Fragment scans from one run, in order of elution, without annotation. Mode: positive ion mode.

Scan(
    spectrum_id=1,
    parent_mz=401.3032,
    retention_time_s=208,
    masses=[401.2992,342.9250,314.9248,302.2312,300.9329,298.9613,297.9344,274.2959,271.3387,271.1118,269.3376,267.2474,266.8203,265.3050,260.0707,258.9614,258.1659,256.9750,255.8723,250.7390,236.1630,194.0225,182.8365,137.0526,129.1093,115.0862,100.9674,84.0831],
    heights=[100,100,50,50,50,50,50,43,43,43,43,43,43,43,43,50,43,50,43,50,50,50,50,100,100,50,50,50]
)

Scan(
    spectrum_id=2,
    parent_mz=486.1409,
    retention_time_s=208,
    masses=[385.0179,382.3010,363.8439,358.0154,355.0725,354.0484,352.3369,321.1579,320.3072,319.1136,317.9448,316.9832,316.1006,312.9427,312.2644,312.1353,306.9232,302.0773,296.9527,277.9155,218.0998,213.1266,198.9572,185.1699,145.0755,137.0542,58.0212,56.9546],
    heights=[50,50,43,43,43,43,43,43,43,43,43,43,43,50,43,43,43,43,50,50,100,50,50,50,50,50,50,50]
)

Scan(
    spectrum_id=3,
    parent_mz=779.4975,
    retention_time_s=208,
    masses=[779.4898,777.0433,735.4965,719.9528,718.8973,701.5233,694.9169,692.4591,638.4417,612.5424,543.2184,541.5623,539.6475,537.7360,537.1691,527.7227,525.2365,525.0594,441.0082,370.1573,313.0944,265.2752,218.1019,184.0853,172.8999,139.9586,54.0050,45.9577],
    heights=[100,18,18,18,18,18,18,18,18,18,15,15,15,15,15,15,15,15,18,18,18,18,18,35,18,18,18,18]
)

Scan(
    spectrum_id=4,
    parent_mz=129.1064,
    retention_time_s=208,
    masses=[111.0632,84.0830,83.0629,82.0567,81.0502,75.9985,74.1065,71.9377,70.0678,69.0516,68.0590,67.0553,65.9048,63.0265,59.0599,58.9249,57.9997,56.0513,55.0500,49.9389,48.9399,45.9796,44.9307,44.0496,43.9042,43.0295,42.0305,40.9515],
    heights=[8,100,8,27,8,4,4,4,4,4,4,12,4,4,4,4,4,24,4,4,4,4,4,4,4,4,4,4]
)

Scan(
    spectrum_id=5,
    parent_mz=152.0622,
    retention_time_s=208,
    masses=[152.0621,135.0346,134.0500,110.0377,109.0537,107.0363,82.0414,80.0261,55.0312,43.0295],
    heights=[15,100,3,39,2,4,7,2,4,6]
)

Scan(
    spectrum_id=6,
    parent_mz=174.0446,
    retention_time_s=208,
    masses=[157.0889,156.0707,152.0621,135.0313,134.0467,130.0707,128.1115,119.0731,110.0377,104.9471,101.0167,96.0659,93.0106,82.0668,80.0236,77.0434,76.0144,74.9327,72.0832,71.0713,70.0690,68.0219,64.0627,63.0309,58.0651,57.0872,56.0492,55.0322],
    heights=[14,14,44,100,14,76,14,14,43,7,7,7,14,7,7,7,7,7,14,7,7,7,7,7,7,7,7,7]
)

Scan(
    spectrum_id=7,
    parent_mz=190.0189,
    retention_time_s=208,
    masses=[183.1995,173.0753,156.0426,155.0698,146.0553,145.0770,134.0630,131.0647,130.8926,130.0627,128.0574,118.0738,113.9881,113.0343,106.9651,103.0652,98.9818,95.0562,78.0012,73.0685,67.0564,58.0715,57.0691,56.0229,54.9853,45.9434,40.9587,40.0037],
    heights=[50,100,50,50,50,100,50,50,100,50,100,100,50,50,50,50,50,50,100,50,50,43,50,43,50,43,43,50]
)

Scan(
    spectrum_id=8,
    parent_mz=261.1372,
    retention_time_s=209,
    masses=[181.0752,155.1258,153.0950,137.0459,135.0297,132.0173,128.1035,126.9418,123.0828,113.0134,111.0291,110.0628,102.9739,102.0576,99.9798,98.9762,98.0806,97.0173,96.1128,95.0850,93.0716,86.0089,85.0277,75.0580,71.0938,67.0541,60.0816,54.9864],
    heights=[15,15,15,23,8,50,8,8,8,8,15,8,56,8,31,100,8,15,8,15,15,60,100,8,8,15,38,23]
)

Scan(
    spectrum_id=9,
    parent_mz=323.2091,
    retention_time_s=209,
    masses=[323.2109,259.0085,240.9947,222.1153,194.1221,180.9844,175.9511,104.9931,98.9790,73.0781],
    heights=[10,16,100,3,3,3,3,5,44,3]
)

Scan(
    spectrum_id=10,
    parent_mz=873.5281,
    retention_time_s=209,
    masses=[867.1861,547.4974,477.3893,456.0887,453.9932,402.4595,401.2819,387.1880,372.1143,371.9977,369.8189,365.2468,342.0143,320.0579,311.2665,305.8626,286.0165,280.2442,270.0504,269.7318,262.1165,259.0154,244.7223,243.1967,240.9882,219.8527,171.9696,40.0517],
    heights=[50,100,25,25,25,25,25,25,25,25,25,25,25,25,25,25,25,25,25,25,25,25,25,50,75,25,25,25]
)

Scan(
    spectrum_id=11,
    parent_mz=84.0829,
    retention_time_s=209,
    masses=[79.0273,77.9292,63.9941,61.0836,59.9260,58.8980,56.0513,52.9648,52.0605,51.9298,45.9024,43.0212,42.0351,41.9085,41.0397],
    heights=[21,21,21,21,25,21,75,21,21,21,21,50,100,25,75]
)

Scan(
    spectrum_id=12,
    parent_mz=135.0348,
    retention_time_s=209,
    masses=[135.0330,107.8886,107.0378,103.9402,91.0571,90.8694,88.0304,83.0501,81.0085,80.0299,78.0148,76.0364,75.1104,72.9772,69.9620,69.0096,68.0127,66.9057,65.0179,62.0861,59.0253,57.0776,56.8920,56.0503,53.0150,51.0554,50.0731,44.9420],
    heights=[50,50,50,50,50,43,43,43,43,100,43,43,43,43,43,43,43,43,50,43,43,43,43,50,50,43,43,43]
)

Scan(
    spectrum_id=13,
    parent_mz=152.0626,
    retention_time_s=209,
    masses=[152.0604,135.0346,134.0516,110.0377,109.0522,107.0378,93.0093,82.0414,80.0274,55.0302,43.0304],
    heights=[12,100,2,46,2,4,2,4,3,6,6]
)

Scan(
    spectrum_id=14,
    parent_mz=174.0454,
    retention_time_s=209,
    masses=[174.0473,161.8163,157.0730,153.0481,152.0656,135.0362,134.0467,131.0776,130.0691,128.0511,127.9429,126.9862,111.0662,110.0377,109.0522,108.0229,107.0407,104.9528,93.0079,82.0452,80.0249,69.0715,65.0134,55.0302,43.0184,41.9722],
    heights=[2,2,2,4,14,100,4,2,9,4,2,2,2,60,9,2,7,2,4,4,4,2,2,7,2,2]
)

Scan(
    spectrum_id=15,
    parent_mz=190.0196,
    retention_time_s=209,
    masses=[188.0282,182.9827,172.0986,171.9954,156.0671,155.0610,146.9995,145.0855,140.0000,139.8620,138.9792,136.9422,136.0490,134.0695,131.0647,130.8926,130.0739,118.0692,102.0845,98.9356,59.9913,58.9357,57.0713,49.9906,46.9519,46.0663,42.0096,40.0660],
    heights=[50,50,50,100,100,50,50,50,43,43,43,43,43,43,50,100,50,50,43,43,43,43,43,43,43,43,43,50]
)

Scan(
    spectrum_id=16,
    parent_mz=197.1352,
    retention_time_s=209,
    masses=[152.0621,135.0330,110.0362,109.0537,46.0654],
    heights=[100,32,19,2,6]
)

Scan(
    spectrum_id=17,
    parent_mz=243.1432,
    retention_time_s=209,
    masses=[215.0531,211.0571,210.2433,197.0940,195.1181,179.0611,161.0931,154.9403,153.0707,152.0587,142.0477,141.0412,135.0346,132.1062,125.0976,110.0392,102.9725,100.9814,99.9559,98.9804,91.0772,86.0975,84.0456,78.9923,74.0617,59.9521,56.9662,41.0406],
    heights=[5,5,5,5,5,5,5,5,9,100,5,5,48,9,5,14,5,14,5,19,5,29,19,9,5,5,5,9]
)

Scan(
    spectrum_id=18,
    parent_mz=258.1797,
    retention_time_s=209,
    masses=[223.9833,181.8628,180.0762,179.8122,176.0275,172.9552,159.0696,158.9633,154.9350,149.1371,146.1420,144.1070,139.8221,134.9399,112.0696,111.0469,109.0155,104.1108,100.9800,99.9812,98.9776,97.0700,85.0315,84.0456,81.0705,69.0738,60.0805,54.9864],
    heights=[4,3,3,3,3,8,4,4,8,4,4,8,4,4,4,4,4,8,4,8,100,8,47,4,4,4,8,8]
)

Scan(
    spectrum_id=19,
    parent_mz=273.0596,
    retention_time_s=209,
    masses=[254.9040,241.9993,240.0009,214.9583,214.0074,210.0925,196.9342,190.9125,180.9825,176.1394,175.9119,173.9435,172.9034,170.8876,169.1980,165.9398,164.9781,163.1761,156.9850,152.0621,122.0838,116.9859,115.0559,107.0610,104.0735,98.9818,85.0264,56.0555],
    heights=[15,15,15,29,15,15,15,15,13,13,15,13,15,13,13,13,15,13,15,73,100,29,15,15,59,59,15,29]
)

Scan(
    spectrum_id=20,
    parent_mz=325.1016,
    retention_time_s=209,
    masses=[174.0436],
    heights=[100]
)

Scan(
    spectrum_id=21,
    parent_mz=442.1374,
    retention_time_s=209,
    masses=[319.1634,291.0798,256.9724,174.0436,159.0324],
    heights=[3,20,4,100,36]
)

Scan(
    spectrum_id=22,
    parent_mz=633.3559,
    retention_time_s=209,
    masses=[602.7827,564.0528,513.8801,495.3025,488.4982,482.2594,473.2498,471.0725,465.6617,455.2397,434.0291,404.8539,402.4764,399.3249,397.0617,393.8171,391.8533,381.9132,356.1825,311.7650,291.0774,256.9815,211.1408,174.0418,159.0342,134.9268,71.9031,41.9340],
    heights=[12,12,12,12,12,12,12,10,10,23,12,10,10,10,10,10,10,12,35,12,23,23,12,100,35,12,12,12]
)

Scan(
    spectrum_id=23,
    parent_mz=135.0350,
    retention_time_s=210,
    masses=[118.1211,107.0421,100.8755,100.0922,97.9692,94.0531,91.9322,83.1000,81.9370,80.0274,77.0385,74.9120,72.9016,68.0173,65.9858,65.0168,62.9595,62.0706,60.0773,55.0322,54.9114,53.0160,47.0762,45.9405,45.0363,43.0313,42.0351,41.9058],
    heights=[100,100,86,86,86,86,86,86,86,100,100,86,86,86,86,100,86,86,86,86,86,100,86,86,86,86,86,86]
)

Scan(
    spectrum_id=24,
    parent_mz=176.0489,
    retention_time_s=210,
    masses=[168.1248,161.0895,159.0590,132.0738,131.0711,126.0440,117.0725,113.1359,111.1446,104.0678,92.0117,83.9593,80.0236,77.0434,75.8956,73.9263,73.0192,71.9353,71.0642,70.0678,65.0757,60.0816,58.0661,54.0277,52.0767,46.0673,44.0411,41.0379],
    heights=[50,50,50,50,100,43,43,43,43,50,50,43,43,43,43,43,43,43,43,100,43,43,43,43,43,50,43,43]
)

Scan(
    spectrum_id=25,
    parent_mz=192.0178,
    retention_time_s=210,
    masses=[157.0959,150.1256,148.0835,138.9576,134.0939,133.9214,131.0776,130.0771,126.1040,123.0874,98.8629,98.0471,96.0205,91.0611,89.9127,80.0839,76.0058,74.9302,70.0666,69.0586,67.0575,59.0231,57.0341,52.0513,49.9826,48.9605,46.0701,40.9605],
    heights=[12,12,12,11,11,11,11,11,11,11,11,11,11,12,11,11,11,12,11,11,11,11,12,11,11,11,11,100]
)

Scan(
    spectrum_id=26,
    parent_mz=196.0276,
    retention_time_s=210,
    masses=[161.0378,157.8401,152.8568,152.0621,150.0085,148.9758,147.0966,146.9552,141.9606,140.1064,139.9717,139.0902,138.1090,137.0721,135.0444,126.0188,113.9505,110.0377,96.0893,95.0685,88.9677,86.9944,84.9680,73.0216,71.9364,60.0707,59.0512,45.0457],
    heights=[8,8,8,100,8,9,8,8,18,8,8,8,8,9,9,8,18,18,8,9,8,8,8,9,9,9,26,35]
)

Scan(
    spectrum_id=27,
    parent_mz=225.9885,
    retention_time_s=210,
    masses=[152.0534,134.0955,125.0284,124.0685,123.0313,121.9999,121.0874,120.0627,112.0101,111.0084,107.0523,106.0412,102.9696,102.0135,101.0110,98.9622,98.0792,97.0741,83.9992,82.9988,81.1059,79.0547,75.0543,74.9314,74.0980,71.0701,63.0544,59.0598],
    heights=[21,11,32,11,11,11,11,11,32,21,21,11,100,11,11,11,11,11,21,21,11,21,11,11,11,11,11,21]
)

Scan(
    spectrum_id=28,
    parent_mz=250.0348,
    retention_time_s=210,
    masses=[208.0300,207.1431,196.8355,194.1122,190.0105,174.1344,172.9847,171.9972,168.1084,167.8752,152.0586,147.0029,135.0427,116.9889,101.0605,99.0922,98.9789,82.9822,76.8954,71.9543,65.9698,54.9822,53.0334,50.9280,50.0691,48.0249,46.9683,43.0203],
    heights=[13,4,4,4,100,4,4,13,4,4,27,26,4,4,9,9,69,4,4,4,4,4,4,4,4,4,4,4]
)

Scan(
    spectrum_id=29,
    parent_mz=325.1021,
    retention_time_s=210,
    masses=[174.0454],
    heights=[100]
)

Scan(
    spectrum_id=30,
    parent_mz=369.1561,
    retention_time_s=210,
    masses=[334.7756,326.9991,324.3286,309.9462,281.0776,254.9510,254.7559,253.2015,252.0288,250.1871,250.0782,247.1730,245.1687,244.1948,243.8546,243.7492,243.0104,241.9993,241.2652,240.9227,239.2220,218.1016,198.9846,177.1574,174.0436,152.0551,145.0803,58.8979],
    heights=[3,3,3,3,6,2,2,2,2,2,2,2,2,2,2,2,2,2,2,2,2,11,3,3,100,6,21,3]
)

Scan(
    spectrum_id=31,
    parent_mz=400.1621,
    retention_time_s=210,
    masses=[400.1621,358.9622,347.2399,288.7944,279.9948,278.8601,275.8876,275.2903,270.9194,269.0282,268.1139,264.8127,264.3052,259.0945,258.8886,257.9714,256.9701,250.0382,216.9574,214.9521,199.9532,191.0134,181.9897,145.0803,136.0785,106.9214,89.0115,57.9548],
    heights=[50,50,50,43,43,43,43,43,43,43,100,43,50,43,43,50,50,50,50,100,50,50,50,50,50,50,50,50]
)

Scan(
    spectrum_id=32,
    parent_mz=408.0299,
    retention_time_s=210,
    masses=[366.0179,349.0072,348.0103,345.9500,306.8415,305.9977,291.3292,290.8041,288.8565,287.9830,280.0983,277.9831,273.8209,271.8849,270.9217,270.2767,267.1276,265.2497,264.2778,262.0367,257.0873,256.9634,238.9721,235.0237,226.2330,216.8932,174.0399,158.1581],
    heights=[22,22,100,11,11,11,10,10,11,11,11,10,10,10,10,10,10,10,10,10,45,34,11,58,22,11,11,11]
)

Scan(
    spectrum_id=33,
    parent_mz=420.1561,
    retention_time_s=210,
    masses=[366.0126,348.0077,316.0901,313.8653,311.9759,309.7434,306.9892,306.3100,305.7667,303.9018,300.9397,299.7901,299.3134,295.1556,294.9215,294.2365,269.1020,235.0194,217.0464,214.9459,175.0444,152.0655,150.0309,137.0508,136.0605,119.0347,72.0891,71.0867],
    heights=[4,8,3,3,3,3,3,3,3,3,3,3,3,3,3,3,4,4,4,4,4,36,4,100,4,4,4,8]
)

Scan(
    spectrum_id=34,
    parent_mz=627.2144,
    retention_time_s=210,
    masses=[325.1010,174.0399,137.0508,76.0818],
    heights=[60,100,3,3]
)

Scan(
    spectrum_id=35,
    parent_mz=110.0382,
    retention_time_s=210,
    masses=[107.9791,106.9781,106.0007,101.8929,95.0397,93.0472,86.0636,83.0654,82.0605,80.0550,78.0918,77.9788,75.9445,73.0216,69.0446,67.0345,66.0349,65.0519,64.0369,62.0485,56.0534,55.0687,52.9116,49.9230,48.9753,46.9298,41.0388],
    heights=[43,43,43,100,43,100,43,100,50,43,43,43,43,43,43,50,43,43,43,43,50,43,43,43,43,50,43]
)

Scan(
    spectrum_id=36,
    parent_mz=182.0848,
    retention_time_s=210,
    masses=[141.0462,139.1266,138.0463,123.0344,113.0477,112.0666,111.0069,101.0110,99.9812,98.9789,98.0360,97.0519,82.9988,71.9531,56.9672,54.9874,43.0295],
    heights=[3,5,3,3,3,5,9,3,40,100,3,10,19,7,3,12,5]
)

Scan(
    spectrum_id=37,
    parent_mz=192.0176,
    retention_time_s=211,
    masses=[147.0830,142.0594,140.9377,140.0182,139.0587,133.0463,130.0659,127.9922,120.9992,119.0577,99.9840,98.9887,98.0708,80.0525,79.0485,77.9800,75.9298,74.0291,71.0524,63.9244,61.9876,60.9826,56.9683,56.0503,54.9864,51.0183,49.0373,40.9623],
    heights=[9,9,9,9,9,9,9,9,9,10,21,21,10,9,9,9,9,9,9,9,9,9,9,9,10,9,9,100]
)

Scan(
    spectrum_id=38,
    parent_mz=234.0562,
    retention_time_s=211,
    masses=[207.0258,202.0373,191.1552,190.0629,174.0362,173.0845,159.0926,155.0785,150.1325,144.0800,131.0325,129.0517,127.0764,123.0656,111.0469,101.0591,94.8576,89.0632,87.0455,83.0501,77.0039,73.0096,72.0831,59.0512,55.0552,46.0625,45.0334,43.0092],
    heights=[32,32,49,65,32,49,32,65,32,32,16,16,16,16,100,49,16,16,16,49,16,16,16,16,16,32,49,16]
)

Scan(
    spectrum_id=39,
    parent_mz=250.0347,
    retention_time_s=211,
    masses=[208.0219,207.1572,202.0353,191.1708,190.0067,173.9898,173.8675,173.0827,172.9810,172.0009,171.0346,153.0411,152.0586,147.0046,136.0408,135.0378,132.0528,130.9987,124.0059,122.9518,122.0061,101.0633,99.1006,98.9775,82.0668,81.0489,71.9543,54.9843],
    heights=[10,3,3,3,100,3,3,3,6,13,3,3,42,16,3,6,3,3,3,3,3,3,6,63,3,3,10,6]
)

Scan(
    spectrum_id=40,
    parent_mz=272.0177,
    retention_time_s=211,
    masses=[258.9700,255.1328,254.1058,208.0239,190.0086,182.9902,181.9897,181.0090,179.9762,178.9764,177.1892,173.1825,172.9477,172.0009,171.0953,170.9188,165.9940,156.0654,152.0794,146.9995,136.0621,98.9747,85.0367,83.0603,75.0263,69.0714,68.0498,52.0696],
    heights=[20,20,20,40,100,20,20,17,17,20,20,17,20,60,17,17,20,20,40,60,20,20,20,20,40,20,20,20]
)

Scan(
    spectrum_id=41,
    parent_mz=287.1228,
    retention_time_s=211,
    masses=[152.0603,136.0670,135.0346],
    heights=[51,100,4]
)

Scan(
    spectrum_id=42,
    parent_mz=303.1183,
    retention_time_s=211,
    masses=[152.0621,135.0346],
    heights=[100,6]
)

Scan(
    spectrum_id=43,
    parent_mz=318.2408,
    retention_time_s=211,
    masses=[318.2401,256.9769,240.9946,187.1235,179.9649,168.0136,167.0859,159.0005,157.1241,152.0638,150.0567,149.0650,148.0903,147.0847,145.0549,142.9082,138.0083,135.0329,123.8635,98.9873,97.1059,86.0962,85.0302,80.9212,71.9591,70.1043,61.0902,60.0784],
    heights=[5,5,5,3,3,3,5,3,3,100,5,3,3,5,3,3,3,5,5,5,5,3,20,3,3,3,3,3]
)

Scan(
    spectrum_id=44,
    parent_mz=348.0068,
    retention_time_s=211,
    masses=[348.0050,342.1988,318.2025,312.9323,305.9805,288.8732,287.9830,269.9695,256.9634,246.8727,244.2563,240.1380,239.8593,239.2394,197.1709,197.0347,190.9474,189.9931,152.0690,138.0628,136.0637,114.1321,98.9817,94.8603,71.0358,68.9220,68.0521,45.0363],
    heights=[35,18,18,18,18,18,100,35,18,35,15,15,15,15,18,18,18,18,35,18,18,18,53,18,15,15,15,18]
)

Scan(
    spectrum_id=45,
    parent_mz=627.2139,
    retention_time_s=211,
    masses=[325.0984,174.0436],
    heights=[31,100]
)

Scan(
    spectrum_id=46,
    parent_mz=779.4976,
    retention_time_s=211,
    masses=[779.5005,735.4840,717.7513,701.5260,692.4730,659.9643,644.1779,633.9673,607.0270,568.4872,530.7190,528.6522,511.2042,485.2823,484.7376,467.3979,456.4459,387.0746,348.3695,336.2378,325.1010,187.8913,184.0793,174.0417,99.9278,89.0155,72.9040,68.9897],
    heights=[100,18,9,18,18,9,9,9,9,18,9,9,9,8,9,8,9,9,9,9,46,9,37,68,9,9,9,9]
)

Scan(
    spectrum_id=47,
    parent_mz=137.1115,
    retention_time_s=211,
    masses=[122.0884,120.0380,119.0408,110.0406,109.0551,94.0435,93.0350,92.0265,83.0308,82.0503,79.0710,78.0309,77.0138,75.8809,74.9132,70.1031,68.9804,67.0345,65.9972,65.0201,60.0478,55.0312,53.0395,48.9330,47.0299,44.0495,43.0378,42.0187],
    heights=[8,33,65,100,8,54,8,17,8,25,7,7,7,7,8,7,7,25,8,8,7,25,8,7,7,8,7,7]
)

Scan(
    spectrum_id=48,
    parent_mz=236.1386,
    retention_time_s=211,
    masses=[202.0853,192.0520,190.1617,189.8885,177.1443,169.0152,158.0997,150.1221,139.9999,137.0507,136.0686,133.0252,124.1170,123.0718,119.0423,111.0572,98.9789,95.0835,94.0422,91.8742,85.0911,84.9175,83.9773,81.0730,78.8786,61.0715,55.0531,50.9290],
    heights=[50,50,50,50,100,50,50,50,50,50,50,50,50,100,50,50,50,50,50,50,50,100,50,100,50,50,50,50]
)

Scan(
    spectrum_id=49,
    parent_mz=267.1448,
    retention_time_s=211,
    masses=[265.1329,249.0968,237.2740,226.0830,208.0624,196.8079,190.0144,184.9708,176.1114,168.8891,166.0882,152.0673,149.0650,146.9960,137.0705,136.0654,122.0620,120.0827,116.0696,112.0651,106.9650,98.9859,88.1082,82.9080,74.0617,72.0843,56.0524,45.0325],
    heights=[20,20,20,60,20,20,40,20,20,17,40,100,20,40,60,40,20,40,20,20,20,20,20,20,40,20,20,20]
)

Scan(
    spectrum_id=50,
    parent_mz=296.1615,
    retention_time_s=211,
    masses=[294.2991,265.1490,237.0814,223.9559,219.1905,216.2728,214.9644,213.0914,212.0750,196.9716,180.0648,171.9788,161.0824,153.0584,149.0341,145.0533,135.0460,129.0660,116.9889,109.0712,87.0481,85.0302,81.0451,63.9829,60.0827,59.0609,46.0673,45.0495],
    heights=[6,6,6,6,5,5,5,5,5,6,6,6,6,19,12,6,25,6,6,12,6,100,6,6,12,6,25,6]
)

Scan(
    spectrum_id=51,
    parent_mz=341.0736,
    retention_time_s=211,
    masses=[323.1805,307.1394,298.9828,258.9723,257.9736,251.0347,241.9927,240.9859,236.9538,233.1637,232.9771,214.9644,196.9479,193.9145,190.0183,172.9514,171.1541,156.9550,154.9297,153.0689,147.0352,125.1038,100.9687,98.9775,85.0315,73.0757,59.0512,46.0673],
    heights=[4,4,4,15,4,4,11,4,8,4,4,60,11,4,100,8,4,4,4,4,4,4,4,8,11,8,4,11]
)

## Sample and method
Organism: Homo sapiens
MS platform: ABI Sciex 6600 TripleTOF
Preparation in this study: Cells extracted with acetonitrile:methanol:water 2:2:1 with labeled internal standards, homogenized, sonicated, dried, reconstituted in 50% acetonitrile; HILIC (BEH Amide) UPLC with TripleTOF 6600 IDA, positive mode.
Genotype: YEATS5 knockdown
Material: breast cancer cells
Strain: MCF-7
Run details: sample source: MCF-7 cell; chromatography: Reversed phase; ACQUITY UPLC BEH Amide (100 x 2.1mm,1.7um)
Study: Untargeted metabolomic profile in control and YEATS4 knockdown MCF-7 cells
